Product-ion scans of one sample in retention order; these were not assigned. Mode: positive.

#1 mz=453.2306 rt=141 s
Big peaks, >40%	453.2303
Mid-size peaks, 10-40%	435.2161 451.2132
Small peaks, <10%	87.0991 87.9140 132.0952 139.0878 154.1788 167.0734 175.0759 180.1372 209.0818 241.0741 253.1382 273.0170 286.0748 309.1458 327.9924 389.1462 392.1198 407.1249 433.1510 435.1310 435.2682 436.2057 437.1341 450.6862 451.1546

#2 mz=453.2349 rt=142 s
Big peaks, >40%	453.2305
Mid-size peaks, 10-40%	435.2189 451.2079
Small peaks, <10%	97.0266 108.0513 123.0461 130.0767 149.0566 174.0997 213.0558 224.0998 225.0230 245.0274 297.1249 298.1071 306.0835 307.9608 340.1849 342.1586 362.1386 371.0562 387.1573 430.6644 433.2081 436.2242 437.1221 440.0789 451.1552

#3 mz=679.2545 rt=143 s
Big peaks, >40%	337.1039 365.1357
Mid-size peaks, 10-40%	366.1368
Small peaks, <10%	105.0359 115.0419 141.0517 149.0613 175.1468 181.0459 262.1324 271.7259 280.9869 313.1629 318.0368 325.0689 338.1040 339.1071 339.1413 366.1760 367.1449 437.0905 461.1346 467.1540 475.1202 508.1577 562.2161 579.2096 652.7252

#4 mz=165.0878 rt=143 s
Big peaks, >40%	165.0901
Mid-size peaks, 10-40%	137.0575 141.0202
Small peaks, <10%	81.0718 84.9572 95.0481 107.0448 123.0801 124.0697 136.9518 141.0018 142.9861 163.0257

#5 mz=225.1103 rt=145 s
Big peaks, >40%	225.1111
Mid-size peaks, 10-40%	193.0534 207.0997
Small peaks, <10%	89.0344 97.1082 105.0309 109.0968 113.0590 124.0879 125.0927 143.0998 145.0982 147.0767 150.9773 151.1201 152.0710 157.0575 161.1297 164.0719 178.0856 181.1013 183.0765 189.1317 190.0819 201.9734 208.0728 209.0824 216.9663

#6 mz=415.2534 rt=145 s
Big peaks, >40%	89.0576 133.0860 177.1112 202.1082 216.1202 415.2544
Mid-size peaks, 10-40%	123.1147 221.1418 265.1686 327.1947 371.2331 413.2266
Small peaks, <10%	81.0288 124.1229 131.0655 134.0794 147.0490 149.0570 177.0665 195.0105 203.0589 217.0825 228.9752 242.1419 247.2362 283.1687 337.0983 413.1754

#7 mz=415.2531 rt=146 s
Big peaks, >40%	89.0580 133.0847 415.2549
Mid-size peaks, 10-40%	177.1089 202.1059 265.1646
Small peaks, <10%	107.0699 123.1172 131.0729 145.0520 149.0583 151.0987 177.0798 178.1199 207.0972 216.1257 221.1395 226.0972 241.0349 247.0852 283.1738 286.0640 293.0800 327.2004 371.2292 389.0884 399.0963 413.2118

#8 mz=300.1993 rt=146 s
Big peaks, >40%	193.1389 300.2011
Mid-size peaks, 10-40%	99.0475 102.0923 123.1174 159.0660 194.1376 202.1101 216.1189 233.0651 284.1155
Small peaks, <10%	116.0663 148.0479 152.0619 152.9699 165.0882 170.0762 191.0168 191.1042 196.0861 211.1109 217.0625 221.1616 254.0528 255.1433 256.0945 265.1195 282.1225

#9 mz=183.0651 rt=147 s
Big peaks, >40%	140.0490 155.0689 183.0658
Mid-size peaks, 10-40%	97.9695 113.9623 123.0412 131.9758 141.9566 142.9644 149.0179 159.9676
Small peaks, <10%	97.9470 105.0430 116.0047 124.0425 125.0200 125.0898 137.0952 137.9568 139.1121 146.0614 152.0292 159.0661 165.0921 166.9966 173.0815 174.0787 181.0612

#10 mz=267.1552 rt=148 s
Big peaks, >40%	267.1578
Mid-size peaks, 10-40%	82.0448 169.0685 213.1200 250.1162 265.1344
Small peaks, <10%	82.0712 99.0409 111.0785 135.1148 143.9991 157.0532 167.1076 171.0578 186.1328 198.0152 199.1447 207.0411 207.0965 214.1125 215.0210 225.0259 232.1468 235.1087 245.1232 247.0267 248.0907 249.1018

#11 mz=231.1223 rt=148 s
Big peaks, >40%	231.1240
Mid-size peaks, 10-40%	83.0857 105.0402 106.0380 118.0741 148.0991 157.0857 167.1006 170.0829 177.0946 182.1393 185.1222 195.1019 197.0119 207.0288 214.2684 215.0196 224.8936
Small peaks, <10%	125.0414 163.0254 185.0640 185.9954 204.1269 213.1082 215.1737

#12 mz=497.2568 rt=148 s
Big peaks, >40%	497.2567
Mid-size peaks, 10-40%	137.0608 271.0947 337.1186 479.2487 495.2341
Small peaks, <10%	137.0237 145.0838 147.0450 191.0630 208.0656 211.0954 216.8681 223.1060 242.1026 253.1419 267.1594 267.1823 316.1540 335.1021 369.8230 395.0943 395.2046 453.2006 454.2126 480.2520 486.5373 495.1397

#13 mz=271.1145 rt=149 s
Big peaks, >40%	247.0282 271.1141
Mid-size peaks, 10-40%	229.0125
Small peaks, <10%	86.0965 105.0339 111.0781 129.0671 134.9727 141.0196 149.0571 151.1135 157.0887 165.1397 167.1037 175.9941 184.9879 191.0489 194.0706 196.0984 219.1019 231.0555 233.0836 237.1570 248.0315 251.1234 255.0885 265.0367 267.0454

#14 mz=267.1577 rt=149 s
Big peaks, >40%	103.0607 111.0754 118.0396 124.1241 127.0353 141.0903 147.1234 149.0553 160.9915 161.1310 175.0903 176.0931 178.0657 182.0675 187.0777 193.0690 193.1308 211.0090 221.1434 222.0493 222.0928 229.0176 232.1319 245.0288 247.0216 249.1120 250.1449 265.1384

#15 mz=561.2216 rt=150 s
Big peaks, >40%	249.0645 387.1324
Mid-size peaks, 10-40%	213.0426 231.0539 388.1352
Small peaks, <10%	167.0692 177.0203 191.0766 195.0332 215.0682 232.0606 235.0478 247.0241 250.0674 251.0666 267.0820 337.1040 338.1042 339.1202 377.1455 383.1470 385.0629 385.1640 387.0509 389.1394 405.1472 527.1637 561.2211

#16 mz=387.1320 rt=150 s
Big peaks, >40%	231.0532 249.0636 387.1313
Mid-size peaks, 10-40%	195.0305 213.0426 385.2312
Small peaks, <10%	129.0524 161.0367 169.0156 171.1104 176.0669 177.0488 193.0375 232.0645 240.1316 247.0264 250.0677 255.0549 263.1046 301.0576 341.1401 343.8468 359.1207 371.0800 385.0339 385.1444 385.1712 385.2971

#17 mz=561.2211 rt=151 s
Big peaks, >40%	231.0525 337.1053 387.1314
Mid-size peaks, 10-40%	167.0697 213.0486 232.0541 249.0643 385.1602 388.1449 429.9551
Small peaks, <10%	149.0616 208.0511 267.0779 283.1539 299.0934 321.1279 337.0565 338.1080 361.7528 365.1346 370.1703 389.1302 390.0853 445.0801 468.4926 502.1980 516.2738 559.2723

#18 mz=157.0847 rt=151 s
Big peaks, >40%	83.0861 111.0798
Mid-size peaks, 10-40%	114.0558 114.9664 124.9996 125.0354 139.0711 149.0084 155.0568
Small peaks, <10%	87.0841 108.9950 116.9744 133.9796 136.0284 140.1445 142.9778

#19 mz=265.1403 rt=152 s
Big peaks, >40%	265.1414
Mid-size peaks, 10-40%	207.1010 249.0976
Small peaks, <10%	95.0528 95.0779 98.9745 105.0285 110.0722 123.0809 131.0811 141.0920 159.0357 159.0639 161.1280 177.1193 179.0027 201.0322 204.0502 207.0549 208.0998 216.0296 219.0572 220.9860 227.0510 237.0603 237.1038 240.1080 256.0883

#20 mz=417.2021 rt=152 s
Big peaks, >40%	236.1280 253.1550 417.2030
Mid-size peaks, 10-40%	123.0400 139.0365 165.0542 351.1331 414.1901
Small peaks, <10%	105.0370 124.0460 169.0950 169.1229 179.0663 188.1085 225.0752 233.0773 234.1117 235.1457 253.1302 254.1545 264.0667 266.0797 289.1031 297.1105 361.2233 371.1449 372.2281 415.1526

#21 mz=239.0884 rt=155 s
Big peaks, >40%	239.0877
Mid-size peaks, 10-40%	141.0707 163.0771 194.1261 220.1049 223.0946
Small peaks, <10%	105.0340 106.0342 120.0763 126.9687 133.1009 139.0530 144.9792 145.0761 155.1091 164.9979 165.9779 168.9774 180.1018 181.0860 190.9604 197.0486 205.1182 211.1043 233.0748 235.0907 236.0952

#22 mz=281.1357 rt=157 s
Big peaks, >40%	281.1352
Mid-size peaks, 10-40%	186.0614
Small peaks, <10%	81.0704 110.0473 134.0763 137.0578 139.0350 145.0454 157.0956 170.9111 179.0067 182.0789 183.1107 188.1371 191.0527 191.0886 195.1064 221.0419 224.0757 225.0095 228.0877 245.0177 251.1176 257.0828 259.0347 263.0765 264.1145 265.1371

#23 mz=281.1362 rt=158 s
Big peaks, >40%	281.1344
Small peaks, <10%	95.0515 125.0214 125.0573 133.9702 137.0551 149.0641 157.0970 195.0676 197.0466 202.1456 206.0846 208.8185 214.0183 215.0948 223.1310 235.1030 236.1140 237.0380 239.1312 246.1011 246.1249 259.1707 263.0883 264.1177 265.1349 271.0685 272.1232

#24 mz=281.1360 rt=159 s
Big peaks, >40%	281.1367
Small peaks, <10%	83.0485 102.0626 105.0305 109.0696 114.0415 118.8483 124.0758 133.0890 135.0376 144.1111 145.1006 159.0663 165.0395 166.0900 169.0274 174.9648 177.1379 179.0685 190.0858 191.0695 201.0104 204.1183 220.1733 236.0620 251.1129 275.1436 279.1161

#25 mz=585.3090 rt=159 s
Big peaks, >40%	585.3100
Mid-size peaks, 10-40%	267.1535 268.1629 337.1050 338.1045 567.3016
Small peaks, <10%	114.0656 127.0371 189.0651 251.0774 277.0959 284.0946 291.1188 339.0359 339.0969 340.1806 340.4135 347.1331 349.0915 358.1785 424.1019 437.1405 472.1580 495.5948 502.8747 541.2541 576.3542 583.2880

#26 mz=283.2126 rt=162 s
Big peaks, >40%	112.0854 283.2130
Mid-size peaks, 10-40%	106.0366 123.0394 156.0093 181.0845 183.0976 239.1485 265.1331 265.1925 266.1541
Small peaks, <10%	96.0933 105.0339 109.0463 113.0863 143.0333 145.0508 156.1020 173.0187 177.1674 189.0955 209.1254 251.0620 265.0990 273.0819 275.0901 275.1573 281.1063

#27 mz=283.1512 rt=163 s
Big peaks, >40%	123.0407 283.1508
Mid-size peaks, 10-40%	112.0867 124.0466 167.0688 183.0968 225.1116
Small peaks, <10%	99.0394 111.9783 117.0713 167.0912 185.0541 203.1431 207.0957 208.0412 210.1205 217.1208 218.1167 226.9176 247.2338 255.0965 259.0790 264.1265 265.1421 267.1674 274.0948 278.0075 281.1288

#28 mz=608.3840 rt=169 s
Big peaks, >40%	267.1563 591.3542 608.3878
Mid-size peaks, 10-40%	89.0581 133.0842
Small peaks, <10%	90.0614 177.1145 178.1111 179.1237 181.0392 221.1372 233.0766 268.1640 281.0564 297.1707 309.1704 337.1007 345.1143 353.1925 365.1337 366.1436 398.1237 411.2230 414.1531 564.2453 591.2918 592.3638 593.3633

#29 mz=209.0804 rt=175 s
Big peaks, >40%	209.0814
Mid-size peaks, 10-40%	149.0586 177.0533 191.0694
Small peaks, <10%	91.0509 99.0460 103.0532 105.0327 107.0526 109.0655 110.0325 117.0318 121.0632 125.9887 134.0338 134.0592 142.0558 145.0274 147.0386 153.0546 157.0140 163.0708 166.0640 167.1040 175.0211 176.0451 181.0861 182.0516

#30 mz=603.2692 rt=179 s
Big peaks, >40%	415.1639
Mid-size peaks, 10-40%	227.0583 245.0695 263.0795 416.1632
Small peaks, <10%	128.0351 149.0590 167.0700 171.0298 181.0465 189.0454 209.0452 209.0829 228.0624 246.0738 261.1100 264.0857 277.1227 281.0935 289.1417 305.1405 334.1088 337.1062 365.1396 417.1649 419.1706 433.1791 600.2681

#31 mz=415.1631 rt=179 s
Big peaks, >40%	245.0685 263.0794 415.1653
Mid-size peaks, 10-40%	167.0696 171.0327 207.0661 209.0484 227.0595 357.1295
Small peaks, <10%	110.1405 131.0869 132.1064 156.0957 174.0247 179.0405 183.0354 203.0695 210.0578 237.0696 251.0887 260.0907 263.0471 264.0873 281.0912 282.1980 301.0644 305.1853 399.1723

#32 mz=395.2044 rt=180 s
Big peaks, >40%	395.2061
Mid-size peaks, 10-40%	393.1920
Small peaks, <10%	84.0541 89.0584 105.0657 123.0424 128.0569 133.0849 133.1019 142.0885 155.1096 166.0877 167.0707 180.0619 181.0561 188.0659 195.0979 207.1453 223.0759 266.7023 287.0589 310.0628 337.1143 340.0641 341.1465 388.7103 391.1058 393.6903

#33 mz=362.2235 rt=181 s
Big peaks, >40%	89.0578 133.0858 163.0729
Mid-size peaks, 10-40%	80.0529 102.0659 105.0321 124.0792 146.0927 155.0993 168.1051 177.1099 221.1380
Small peaks, <10%	87.0401 133.0634 135.0965 139.0363 163.0463 169.0528 175.0934 175.8274 179.1164 183.0885 195.0965 206.0829 256.1428 345.1530 355.1208 356.8596

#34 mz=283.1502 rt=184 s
Big peaks, >40%	283.1507
Small peaks, <10%	94.0703 97.0653 99.0803 99.1214 107.0478 123.1135 124.0718 127.1136 133.0667 141.0586 147.0646 151.0760 156.0908 163.1139 176.0585 182.0889 188.1546 207.1020 210.1330 219.1371 240.1354 245.1105 249.0695 252.0838 261.0430 264.1595 274.1283

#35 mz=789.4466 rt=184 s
Big peaks, >40%	789.4479
Small peaks, <10%	89.0561 115.0270 181.0497 239.0681 249.0514 259.0188 287.1538 290.7566 306.9962 323.0604 326.0769 332.4083 365.2183 419.1459 437.0626 459.2874 553.6435 596.5861 601.2060 631.6186 646.5350 653.6511 659.3637 762.8127 785.4858 786.5001 787.2708

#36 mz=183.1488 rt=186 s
Big peaks, >40%	156.1363 183.1504
Mid-size peaks, 10-40%	157.1401 159.9697
Small peaks, <10%	85.0640 95.0913 97.9679 99.0705 105.0279 113.9658 130.0651 141.9568 143.0858 149.0989 150.0642 151.0485 155.0628 156.0453 159.0673 159.9469 162.0627 164.9924 165.0453 165.1167 168.0491 172.0619 181.0800 181.1025

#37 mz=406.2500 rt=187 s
Big peaks, >40%	89.0585 133.0844 177.1120
Mid-size peaks, 10-40%	102.0670 124.0792 146.0934 155.0977 199.1235 221.1396
Small peaks, <10%	80.0517 87.0421 88.9854 134.0900 149.0639 156.1019 164.1055 168.0697 186.1189 193.0703 215.0248 232.9010 233.0739 243.1467 283.1671 309.1907 331.1917 351.1518 404.1175

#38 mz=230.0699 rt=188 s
Big peaks, >40%	105.0323 230.0696
Mid-size peaks, 10-40%	149.0586 150.0618 179.0002 197.0107 215.0233
Small peaks, <10%	77.0360 95.0471 100.9915 106.0356 117.0014 119.0035 145.0146 151.0652 160.9908 161.9962 163.0264 164.0305 181.0359 198.0154 207.0544 208.0544 212.0966 214.9969 216.0239 225.0649 226.0641

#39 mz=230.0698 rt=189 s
Big peaks, >40%	105.0323 230.0693
Mid-size peaks, 10-40%	149.0593 150.0614 179.0002 197.0130 215.0226
Small peaks, <10%	77.0375 95.0474 100.9888 106.0362 145.0169 151.0631 160.9894 163.0268 180.0023 181.0395 195.8418 196.9648 198.0139 207.0537 208.0573 212.1000 213.0995 216.0253 217.0205 219.0249 225.0662

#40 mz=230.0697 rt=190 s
Big peaks, >40%	105.0326 230.0705
Mid-size peaks, 10-40%	106.0347 149.0589 150.0629 179.0019 181.0357 197.0122 215.0226
Small peaks, <10%	77.0366 128.8849 145.0168 160.9874 163.0258 164.0278 177.0414 180.9798 195.1013 199.0672 207.0526 211.0759 211.1386 212.0684 212.0998 216.0206 216.9875 225.0633 227.0605

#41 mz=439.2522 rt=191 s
Big peaks, >40%	233.0788
Mid-size peaks, 10-40%	89.0577 133.0839 144.0771 177.1128 232.1300
Small peaks, <10%	146.0541 155.0976 166.0847 175.0940 178.1151 188.1018 197.0148 198.9706 199.1271 210.1163 221.1381 226.9915 254.1391 265.0350 265.1644 283.0207 298.0901 384.2363 395.2264 429.2391 437.1315 437.3004

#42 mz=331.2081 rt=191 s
Big peaks, >40%	149.0585 331.2083
Small peaks, <10%	98.9874 105.0313 109.0980 137.0845 149.0218 150.0606 179.0000 189.1154 201.1142 203.0891 204.0975 215.0223 216.0496 220.1767 225.0201 229.1187 230.0695 237.1014 267.0486 285.1437 301.1208 302.2051 315.1234 315.1559 317.9721 329.1895

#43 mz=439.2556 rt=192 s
Big peaks, >40%	233.0797
Mid-size peaks, 10-40%	89.0586 283.0268
Small peaks, <10%	80.0512 120.0867 133.0777 135.0979 144.0776 152.0066 156.1023 163.0786 166.0683 166.0912 177.1138 180.1123 231.0989 232.1369 238.9937 273.0675 297.1784 333.1138 349.1704 358.0351 377.1562 437.1655 437.2134 437.2659 439.2524

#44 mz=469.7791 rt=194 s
Big peaks, >40%	89.0584 133.0846 233.0707 261.1110 461.2700
Mid-size peaks, 10-40%	166.0864 176.0760 177.1113 186.0942 188.1076 210.1136 211.1205 276.1560 285.0707 295.1532 299.1301 340.1394 343.1681 344.1733 447.2376 450.2784 458.7914 461.7721 467.1796 467.2481 467.2915 468.1876 468.2397

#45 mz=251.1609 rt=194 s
Big peaks, >40%	251.1622
Mid-size peaks, 10-40%	165.1261 167.0636 196.0677 229.0697
Small peaks, <10%	97.0387 107.0879 131.0449 135.0448 135.0844 141.0913 149.0125 156.0946 157.0649 187.1481 192.1396 197.0105 206.1069 209.1411 214.0879 215.0140 233.1117 233.1568 235.0724 247.0817 249.1119

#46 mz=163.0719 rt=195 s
Big peaks, >40%	105.0324 139.1095 141.0708 160.0671
Mid-size peaks, 10-40%	98.9746 122.0447 135.0754 139.0002 147.0531 153.0706 160.0348

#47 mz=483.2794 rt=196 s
Big peaks, >40%	89.0579 133.0840 144.0750 177.1099
Mid-size peaks, 10-40%	90.0644 134.0878 166.0912 188.1053 199.1259 210.1154 221.1385 232.1234 481.2262
Small peaks, <10%	87.0445 177.0754 208.1387 219.1189 251.1224 254.1452 254.1741 265.1640 273.1296 276.1693 324.0829 327.0592 386.2348 396.2691 480.8047

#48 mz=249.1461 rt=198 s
Big peaks, >40%	249.1442
Mid-size peaks, 10-40%	89.9443 117.0712 179.0025 197.0117 206.1281 215.0248 217.1076 220.0884 221.0751 226.0785 227.0183 238.1117 247.0853
Small peaks, <10%	95.0872 98.0686 105.0334 125.0526 133.0627 154.0868 158.0700 205.1083 206.0431 207.0431 213.1364 216.0272 217.0479 236.0891

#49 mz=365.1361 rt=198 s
Big peaks, >40%	365.1355
Small peaks, <10%	140.0455 149.0188 159.0069 160.9894 162.0261 175.1071 179.9955 197.0133 202.0861 203.0508 221.0671 235.0806 251.1228 259.0947 279.1425 293.1363 309.1035 314.1285 320.0881 320.1950 322.1371 337.1350 338.1226 347.1617 349.1931 350.2055 363.1773

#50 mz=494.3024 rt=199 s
Big peaks, >40%	89.0578 133.0850 177.1117
Mid-size peaks, 10-40%	87.0382 102.0664 124.0799 146.0915 155.0977 199.1244 221.1395 491.2585
Small peaks, <10%	117.0883 130.0710 132.0775 155.0534 179.0040 197.0171 222.1447 232.1049 273.0719 283.1490 300.0822 309.1632 327.1440 327.2091 334.0896 440.8876 477.3148

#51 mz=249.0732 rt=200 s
Big peaks, >40%	129.0502 157.9850 249.0720
Mid-size peaks, 10-40%	98.9757 109.0966 121.0305 122.9336 143.0057 161.0905 163.1132 169.0508 175.0031 175.0699 178.9999 183.0362 186.0932 193.1007 197.0109 198.0153 199.0755 209.0738 221.0669 222.1528 224.9523 231.1094 233.0294 242.0467 247.0676

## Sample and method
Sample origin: Homo sapiens
Acquired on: maXis
Material: feces
Title: Danone fermentation study
Tags: fecal, fermentation, fermented foods
MassIVE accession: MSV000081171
